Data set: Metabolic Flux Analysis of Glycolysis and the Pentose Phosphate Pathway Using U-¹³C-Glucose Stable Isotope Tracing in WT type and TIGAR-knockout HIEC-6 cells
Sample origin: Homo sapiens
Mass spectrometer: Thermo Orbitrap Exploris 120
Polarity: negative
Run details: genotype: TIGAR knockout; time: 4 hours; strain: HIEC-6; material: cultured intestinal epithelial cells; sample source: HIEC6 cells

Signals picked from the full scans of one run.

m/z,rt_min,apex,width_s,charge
92.0344,2.82,4.1e7,1,1
89.0244,2.83,8.2e6,1,-
89.0244,2.85,6.0e6,3,-
116.9286,2.86,3.8e6,2,-
116.9286,2.88,4.0e6,2,-
116.9286,2.92,4.4e6,4,-
92.0345,2.95,3.7e6,2,-
92.0345,2.97,3.2e6,2,-
92.0344,2.98,2.5e6,2,-
235.9737,2.98,4.3e6,65,-
158.9391,3.00,1.9e6,10,1
116.0717,3.01,8.9e6,2,-
116.9286,3.02,5.5e6,4,-
350.0893,3.02,2.2e6,3,1
116.0717,3.03,1.7e7,4,1
244.9426,3.03,2.0e6,4,1
134.8947,3.08,2.6e6,4,-
134.8947,3.11,2.6e6,1,-
116.9286,3.12,8.4e6,1,-
116.9286,3.13,8.1e6,3,-
235.9737,3.15,4.9e6,3,-
234.9758,3.15,3.5e6,34,-
116.9286,3.18,4.8e6,2,-
114.0561,3.20,2.3e6,2,1
235.9737,3.23,5.0e6,11,1
141.0170,3.23,2.0e6,25,-
116.9286,3.23,6.6e6,4,-
181.0699,3.26,2.0e6,1,-
308.9376,3.27,1.8e6,4,1
180.0666,3.28,3.5e7,3,1
116.9286,3.28,7.0e6,2,-
383.1224,3.28,7.0e6,2,1
194.9058,3.28,3.6e6,24,-
454.0347,3.28,2.5e6,2,1
265.0442,3.28,2.5e6,2,1
163.0401,3.28,2.5e6,3,1
217.9914,3.28,2.4e6,2,1
187.0919,3.32,6.8e6,3,-
383.1768,3.32,2.8e6,2,-
223.0686,3.32,2.3e6,3,-
116.9286,3.32,6.0e6,1,-
158.9391,3.32,2.0e6,6,-
141.0170,3.34,1.9e6,6,-
116.9286,3.38,4.6e6,2,-
170.8332,3.38,2.6e6,1,1
134.8947,3.39,8.1e7,1,-
163.8403,3.39,7.0e7,1,-
165.8373,3.39,7.0e7,1,-
136.8917,3.39,2.7e7,1,-
167.8344,3.39,2.4e7,1,1
166.8353,3.39,2.2e7,1,-
135.8948,3.39,9.5e6,1,1
132.9002,3.39,4.3e6,1,-
197.8079,3.39,3.7e6,1,-
195.8108,3.39,2.3e6,1,-
221.0529,3.40,3.7e7,2,1
168.8320,3.40,7.2e6,1,-
166.8366,3.40,6.2e6,1,-
379.1455,3.40,2.2e6,1,-
203.0866,3.40,2.2e6,1,-
215.0328,3.40,8.2e6,2,1
202.0788,3.40,2.3e6,2,-
160.8420,3.40,2.1e6,2,1
220.0496,3.40,1.8e6,2,-
128.0353,3.41,1.8e7,1,-
160.8421,3.43,2.1e6,4,-
162.8393,3.43,2.0e6,2,-
135.8948,3.43,2.7e6,2,-
128.0353,3.44,8.2e7,1,1
129.0387,3.45,5.1e6,4,1
128.0353,3.45,8.7e7,4,1
135.8948,3.46,3.4e6,2,1
99.9258,3.46,4.8e6,6,-
167.8344,3.48,1.3e7,4,-
158.9391,3.48,2.3e6,2,-
92.9280,3.48,1.8e6,1,-
134.8947,3.49,4.3e7,1,-
215.0328,3.49,3.6e6,3,-
220.0931,3.49,1.8e6,2,1
164.8392,3.50,4.7e7,3,-
135.8948,3.50,5.6e6,3,1
167.8344,3.51,1.7e7,1,-
116.9286,3.51,2.3e6,2,-
94.9251,3.51,1.9e6,2,-
169.8314,3.51,1.9e6,4,-
162.8425,3.52,4.6e7,2,-
223.0499,3.52,5.0e6,1,-
215.0328,3.52,3.7e6,2,-
158.9391,3.52,3.0e6,3,-
137.8919,3.53,3.0e6,2,-
216.8537,3.53,2.4e6,3,-
136.8917,3.53,2.2e7,2,-
221.0529,3.53,1.3e7,2,-
223.0499,3.53,4.5e6,3,-
128.0354,3.54,5.2e6,5,-
194.9058,3.54,3.3e6,2,-
116.9286,3.54,3.1e6,4,-
94.9251,3.54,2.7e6,2,-
169.8314,3.54,2.6e6,4,-
134.8947,3.55,8.7e7,4,-
164.8390,3.55,7.9e7,2,1
165.8373,3.55,7.3e7,6,-
163.8403,3.55,7.0e7,6,-
162.8425,3.55,5.8e7,3,1
167.8344,3.55,2.5e7,4,-
168.8320,3.55,1.0e7,5,-
92.9280,3.55,3.7e6,4,-
216.8538,3.56,3.8e6,2,-
136.8917,3.57,3.7e7,2,-
134.8947,3.57,1.1e8,3,-
135.8948,3.57,1.3e7,4,-
132.9002,3.57,6.0e6,5,-
137.8918,3.57,4.3e6,3,1
379.1455,3.61,7.7e6,1,-
373.1254,3.61,4.5e6,1,1
215.0328,3.61,2.8e6,2,1
185.0762,3.61,1.9e6,4,-
118.0412,3.62,2.3e6,1,-
92.0345,3.62,4.1e6,1,-
74.0240,3.62,2.7e6,2,-
92.0345,3.64,4.8e6,3,-
74.0239,3.64,3.7e6,4,-
118.0412,3.64,3.1e6,3,-
89.0429,3.65,2.0e6,3,-
74.0240,3.65,3.4e6,1,-
156.9909,3.66,1.5e7,2,-
156.9909,3.69,2.1e7,2,1
74.0240,3.69,2.2e6,1,-
352.9448,3.71,1.2e7,4,1
548.8989,3.71,3.3e6,3,1
156.9908,3.71,3.1e7,2,1
450.9219,3.71,6.8e6,4,1
254.9679,3.71,5.4e6,4,1
646.8758,3.71,3.1e6,3,1
141.0169,3.74,4.0e6,11,1
116.9286,3.86,3.9e6,4,-
134.8947,3.87,3.8e6,2,-
194.9058,3.87,2.2e6,5,-
116.9286,3.88,4.1e6,3,-
158.9391,3.90,2.6e6,2,1
136.8917,3.90,2.1e6,3,-
165.8373,3.90,1.9e6,1,-
158.9391,3.91,3.1e6,5,1
237.0914,3.92,2.2e8,2,1
497.1721,3.92,1.5e7,4,1
513.1460,3.92,9.7e6,4,1
770.2066,3.92,8.6e6,2,1
568.0843,3.92,6.7e6,2,1
475.1901,3.92,5.7e6,2,1
769.2085,3.92,4.7e6,2,-
329.9857,3.92,2.4e6,3,1
369.9562,3.92,2.2e6,3,1
365.9622,3.92,1.7e7,3,1
337.0168,3.92,5.5e6,2,1
202.0788,3.92,2.1e6,3,1
165.8373,3.93,2.0e6,4,-
235.9737,3.94,5.4e6,28,1
319.0946,3.94,2.1e6,5,1
116.9286,3.95,4.7e6,4,-
163.8403,3.95,2.6e6,5,-
165.8373,3.95,2.5e6,1,-
134.8947,3.95,8.4e6,5,-
234.9758,3.96,3.7e6,28,-
136.8917,3.97,2.6e6,7,-
116.9286,3.98,5.5e6,2,-
134.8947,3.99,7.8e6,4,-
116.9286,4.02,6.4e6,2,-
141.0169,4.02,3.8e6,5,-
194.9058,4.03,6.8e6,4,-
399.9797,4.04,1.9e6,5,-
124.0074,4.04,1.3e7,2,-
481.9827,4.04,5.5e6,5,-
280.9786,4.04,3.9e6,4,-
206.0104,4.04,3.5e6,2,-
452.0197,4.04,2.4e6,2,-
141.0169,4.05,3.6e8,2,1
223.0200,4.05,1.2e8,1,-
116.9725,4.05,3.7e6,5,-
608.9909,4.05,3.1e6,4,-
780.0316,4.05,2.1e6,2,1
362.9816,4.05,3.4e6,5,-
526.9876,4.05,3.1e6,4,-
616.0256,4.05,2.8e6,2,-
370.0165,4.05,1.9e6,3,-
387.0261,4.06,2.7e8,11,1
551.0323,4.06,2.3e8,11,1
469.0291,4.06,1.9e8,11,1
223.0200,4.06,1.4e8,5,-
306.0264,4.06,2.6e7,11,1
124.0074,4.06,1.1e7,1,-
79.4492,4.06,8.8e6,1,-
1002.0487,4.06,4.6e6,7,-
444.9847,4.06,2.3e6,5,-
698.0286,4.06,2.2e6,3,-
305.0113,4.06,1.9e6,3,-
225.0242,4.06,1.8e6,11,-
633.0352,4.07,2.1e8,10,1
879.0443,4.07,4.1e7,10,-
70.3376,4.07,1.1e7,3,-
201.0710,4.07,6.5e6,7,1
690.9938,4.07,2.8e6,4,-
580.0589,4.07,2.2e6,2,-
1044.0533,4.07,2.1e6,10,-
534.0228,4.07,2.1e6,3,-
961.0472,4.07,2.6e7,9,1
961.5490,4.07,2.2e6,4,-
88.0404,4.07,2.1e6,4,-
141.0169,4.08,3.8e8,2,1
715.0383,4.08,1.8e8,10,1
797.0414,4.08,7.4e7,10,1
202.0788,4.08,1.5e7,3,1
203.0866,4.08,1.1e7,8,-
79.4492,4.08,9.3e6,4,-
389.0304,4.08,6.8e6,11,-
88.5607,4.08,3.5e6,10,-
718.0465,4.08,2.0e6,9,-
880.0477,4.08,1.1e7,9,-
635.0402,4.09,9.5e6,10,1
553.0371,4.09,9.4e6,11,-
1043.0500,4.09,6.0e6,10,-
1002.5500,4.09,3.8e6,4,1
305.0231,4.09,2.9e8,11,-
142.0203,4.09,1.8e7,9,-
224.0233,4.09,1.0e7,11,-
717.0434,4.09,9.5e6,10,-
881.0496,4.09,3.5e6,9,-
202.0788,4.10,1.1e7,8,-
141.0170,4.10,3.6e8,3,-
118.0510,4.10,1.2e7,1,-
200.0540,4.12,2.0e7,4,1
364.0602,4.12,6.1e6,3,1
118.0510,4.13,2.2e7,2,1
70.3376,4.13,8.9e6,2,-
446.0632,4.13,8.3e6,3,1
610.0692,4.13,8.0e6,4,-
528.0663,4.13,7.7e6,4,1
692.0723,4.13,6.8e6,4,1
259.0911,4.13,6.1e6,2,-
774.0755,4.13,5.8e6,3,1
74.0247,4.13,3.9e6,4,-
282.0571,4.13,3.8e6,3,-
856.0783,4.13,2.8e6,4,1
141.0169,4.14,3.5e8,2,-
79.4492,4.14,7.3e6,1,-
305.0114,4.14,1.9e6,7,-
305.0345,4.16,1.8e6,5,-
141.0169,4.18,3.2e8,2,-
821.0027,4.18,3.3e6,13,-
116.9725,4.18,2.0e6,6,-
223.0200,4.20,1.0e8,3,-
903.0055,4.20,3.7e6,12,1
738.9995,4.22,3.4e6,12,-
141.0169,4.22,2.7e8,2,-
985.0082,4.23,3.5e6,13,-
656.9964,4.23,3.2e6,13,-
574.9935,4.23,2.0e6,15,1
436.0247,4.23,1.9e6,2,-
108.0125,4.24,2.5e6,2,-
190.0155,4.24,2.3e6,2,-
118.0510,4.24,5.8e6,4,-
200.0540,4.24,4.7e6,5,-
70.3376,4.25,2.8e6,1,-
480.9850,4.25,1.8e6,9,-
399.9796,4.26,2.0e6,12,-
142.0202,4.27,6.5e6,1,-
141.0169,4.29,1.3e8,4,1
341.1089,4.29,2.3e6,6,1
234.9758,4.34,3.5e6,14,1
235.9737,4.35,5.9e6,15,-
200.0540,4.35,2.1e6,4,-
118.0510,4.35,3.5e6,6,-
246.0417,4.36,2.0e6,4,1
164.0387,4.37,2.5e6,4,1
141.0169,4.39,3.2e7,5,-
116.9286,4.39,3.1e6,2,-
116.9286,4.42,7.0e6,2,-
116.9286,4.44,1.1e7,1,-
74.0247,4.46,6.6e6,1,-
116.9286,4.46,1.4e7,3,-
145.0619,4.46,8.8e6,1,-
156.0278,4.46,2.1e6,2,1
158.9393,4.46,1.9e6,2,-
74.0247,4.47,9.7e6,2,1
194.9058,4.47,9.6e6,3,-
118.0510,4.47,2.7e6,2,1
154.9474,4.47,2.0e6,2,-
127.0513,4.47,1.0e7,1,1
158.9391,4.47,2.5e6,2,-
242.0758,4.47,2.0e6,1,1
230.0394,4.48,3.1e6,2,1
286.1021,4.48,2.0e6,1,1
154.0622,4.48,2.2e6,1,-
245.0432,4.48,2.0e6,2,1
227.0650,4.49,3.3e6,6,-
128.0353,4.50,1.1e7,2,-
109.0408,4.50,7.4e6,3,1
313.1130,4.50,7.3e7,4,1
127.0513,4.50,4.4e7,2,1
101.0720,4.50,1.8e6,3,-
145.0619,4.51,1.7e8,3,1
109.0408,4.51,6.8e6,2,1
481.1640,4.51,3.6e6,2,1
100.9336,4.51,3.2e6,2,-
115.9207,4.51,2.0e6,2,-
202.0788,4.51,1.8e6,4,1
649.2150,4.51,2.1e6,2,1
127.0513,4.51,3.8e7,2,-
146.0653,4.54,4.7e6,2,-
158.9391,4.54,3.3e6,8,-
116.9286,4.55,1.4e7,2,-
194.9059,4.56,9.4e6,3,-
117.9287,4.56,1.9e6,3,1
116.9286,4.56,1.6e7,1,-
141.0170,4.56,9.4e6,4,-
154.0622,4.61,2.7e6,1,1
118.0510,4.61,2.1e6,3,1
242.0799,4.61,6.1e7,3,1
316.1167,4.61,1.5e7,3,1
245.0900,4.61,1.9e6,3,1
104.0353,4.62,7.8e6,1,1
272.0864,4.63,4.0e6,3,1
361.1381,4.63,2.3e6,2,1
245.0755,4.63,1.9e6,3,1
74.0247,4.63,5.4e6,2,-
104.0353,4.64,2.1e7,1,-
104.0353,4.64,2.6e7,1,1
74.0248,4.64,8.2e6,1,-
231.0598,4.65,3.9e7,3,1
74.0247,4.65,9.2e6,1,1
104.0353,4.66,2.7e7,1,1
74.0247,4.66,7.6e6,2,1
116.9286,4.67,8.4e6,2,-
116.9286,4.71,1.2e7,5,-
194.9058,4.71,1.2e7,5,-
195.9058,4.71,1.9e6,3,-
179.0561,4.73,3.3e6,2,1
278.9814,4.73,1.8e6,2,1
134.8947,4.74,1.9e6,1,-
198.0884,4.75,5.7e6,2,1
216.0989,4.76,5.0e7,3,1
455.1872,4.76,2.6e6,2,1
116.9285,4.76,9.3e6,1,-
316.0242,4.76,7.5e6,2,1
378.1518,4.76,5.3e6,2,1
384.1719,4.76,3.7e6,2,1
158.9391,4.77,2.6e6,14,-
116.9286,4.79,1.2e7,1,-
141.0170,4.79,5.4e6,2,-
116.9286,4.80,1.3e7,1,-
141.0169,4.83,5.6e6,2,-
195.9058,4.84,2.5e6,5,-
116.9286,4.84,1.3e7,2,-
116.9286,4.88,1.2e7,2,-
116.9286,4.92,1.2e7,3,-
195.9058,4.92,2.0e6,1,-
134.8948,5.00,3.2e6,1,-
201.0255,5.01,2.0e6,4,-
116.9286,5.02,1.3e7,5,-
141.0170,5.02,3.4e6,2,-
201.0255,5.02,2.0e6,1,-
195.9058,5.03,2.6e6,3,-
116.9286,5.03,1.3e7,2,-
214.0486,5.05,3.5e7,2,1
313.9739,5.05,6.6e6,2,1
134.8947,5.05,4.6e6,7,-
195.9058,5.06,2.9e6,2,-
201.0255,5.06,2.0e6,2,-
194.9058,5.07,1.7e7,32,1
116.9286,5.07,1.4e7,1,-
116.9286,5.08,1.2e7,1,-
134.8947,5.11,3.6e6,1,-
116.9286,5.12,1.1e7,1,-
116.9286,5.16,1.1e7,3,-
234.9758,5.16,3.5e6,39,-
134.8947,5.16,4.2e6,3,-
201.0255,5.16,2.3e6,12,1
195.9058,5.18,1.9e6,2,-
195.9058,5.20,2.2e6,1,-
306.0766,5.21,2.7e6,3,1
116.9286,5.21,1.2e7,5,-
195.9058,5.22,2.2e6,1,-
134.8947,5.23,4.6e6,1,-
116.9286,5.26,1.1e7,1,1
116.9286,5.28,1.1e7,2,-
201.0255,5.29,2.1e6,12,-
540.0539,5.29,4.8e6,3,1
545.0707,5.29,2.4e6,3,1
134.8947,5.30,4.5e6,5,-
148.0525,5.30,5.8e6,1,-
102.0560,5.31,8.8e6,1,-
115.9207,5.31,4.0e6,1,-
139.9809,5.31,2.7e6,1,-
167.9668,5.31,2.1e6,1,-
103.0594,5.31,4.4e6,3,-
245.9711,5.32,1.3e7,3,1
102.9493,5.32,3.3e6,1,-
184.9740,5.32,2.3e6,3,-
146.0459,5.32,1.1e8,2,1
183.9707,5.32,3.3e7,3,1
128.0354,5.32,3.1e7,2,1
